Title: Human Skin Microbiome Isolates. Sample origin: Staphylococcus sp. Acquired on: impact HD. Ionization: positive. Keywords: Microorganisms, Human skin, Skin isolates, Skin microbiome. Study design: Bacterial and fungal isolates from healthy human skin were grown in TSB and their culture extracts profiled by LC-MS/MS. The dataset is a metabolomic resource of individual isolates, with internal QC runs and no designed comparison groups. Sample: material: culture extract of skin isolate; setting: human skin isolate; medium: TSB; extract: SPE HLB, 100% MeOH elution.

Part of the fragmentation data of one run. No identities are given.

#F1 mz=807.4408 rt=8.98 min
198.9548 / 283
216.9667 / 30
226.9321 / 43
283.0080 / 35
497.2217 / 36
739.4523 / 999
740.4560 / 390
741.4557 / 82

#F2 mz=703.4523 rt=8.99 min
90.9442 / 32
176.9697 / 31
194.9827 / 999
207.9351 / 44
216.9035 / 26
225.2045 / 38
226.9353 / 154
509.4553 / 139
510.4587 / 122
531.4386 / 64
703.4527 / 182

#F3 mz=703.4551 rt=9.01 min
158.9423 / 24
176.9718 / 21
184.8674 / 26
194.9825 / 999
195.9853 / 50
223.0793 / 23
226.9331 / 33
475.2368 / 31
509.4511 / 232
510.4581 / 83
511.4670 / 24
531.4349 / 50
532.4366 / 33
701.4001 / 26
703.4531 / 106

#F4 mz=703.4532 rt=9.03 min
64.9420 / 21
95.0542 / 20
123.0885 / 21
158.9373 / 28
194.9826 / 999
195.9872 / 56
226.9334 / 55
461.2253 / 30
509.4566 / 141
510.4521 / 84
531.4346 / 24
532.4312 / 34
701.3899 / 21
703.4537 / 123

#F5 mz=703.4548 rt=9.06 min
95.0547 / 28
109.0730 / 26
176.9703 / 35
194.9830 / 999
195.9828 / 32
226.9332 / 50
509.4530 / 203
510.4519 / 71
511.4780 / 20
531.4390 / 21
532.4387 / 42
701.4041 / 20
703.4510 / 141

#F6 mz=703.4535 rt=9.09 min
158.9400 / 28
176.9680 / 40
194.9825 / 999
195.9858 / 39
196.9854 / 31
226.9358 / 74
509.4529 / 158
510.4585 / 85
511.4593 / 25
531.4366 / 41
532.4349 / 22
701.3945 / 23
703.4561 / 116

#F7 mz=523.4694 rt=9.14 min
71.0512 / 70
81.0362 / 110
85.0695 / 105
95.0550 / 200
109.0719 / 207
111.0896 / 155
123.0906 / 80
137.1071 / 56
151.1239 / 100
158.9390 / 61
165.1414 / 56
184.8703 / 63
207.1911 / 57
225.2018 / 73
252.8572 / 52
523.4679 / 999

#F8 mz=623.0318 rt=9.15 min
269.9224 / 61
289.9287 / 57
290.9138 / 50
329.9494 / 48
331.9431 / 123
333.9412 / 48
351.9488 / 104
353.9448 / 46
393.9629 / 214
413.9690 / 141
415.9654 / 154
455.9813 / 180
457.9805 / 59
475.9887 / 204
477.9835 / 361
540.0037 / 999
541.0068 / 96
558.0153 / 359
623.0307 / 972

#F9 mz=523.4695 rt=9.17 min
67.0196 / 52
71.0509 / 60
81.0369 / 71
85.0689 / 78
95.0556 / 201
97.0724 / 46
109.0717 / 210
111.0891 / 54
123.0903 / 96
125.1064 / 68
137.1085 / 127
138.1102 / 54
149.1078 / 46
158.9378 / 46
184.8685 / 110
216.9018 / 44
225.2021 / 49
523.4707 / 999

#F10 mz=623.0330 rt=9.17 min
289.9301 / 54
331.9450 / 146
351.9495 / 84
373.9568 / 52
393.9648 / 181
413.9717 / 138
415.9662 / 124
455.9826 / 174
457.9770 / 44
475.9895 / 202
477.9861 / 347
478.9869 / 55
540.0035 / 999
541.0052 / 105
558.0146 / 286
623.0313 / 950

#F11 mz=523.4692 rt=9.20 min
67.0182 / 70
71.0503 / 54
81.0367 / 93
83.0518 / 64
85.0688 / 46
95.0545 / 236
96.0574 / 56
97.0704 / 59
109.0714 / 180
123.0895 / 127
124.0892 / 35
137.1048 / 142
151.1259 / 58
184.8687 / 83
207.1973 / 36
208.1998 / 44
225.2033 / 79
226.9388 / 34
252.8619 / 47
320.8495 / 42
523.4678 / 999

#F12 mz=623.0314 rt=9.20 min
287.9358 / 45
289.9279 / 51
290.9162 / 56
331.9445 / 86
351.9519 / 81
353.9496 / 57
371.9607 / 42
393.9619 / 189
413.9694 / 146
415.9660 / 136
455.9818 / 197
457.9794 / 59
475.9886 / 220
477.9856 / 331
540.0045 / 999
541.0062 / 91
558.0134 / 292
623.0320 / 972
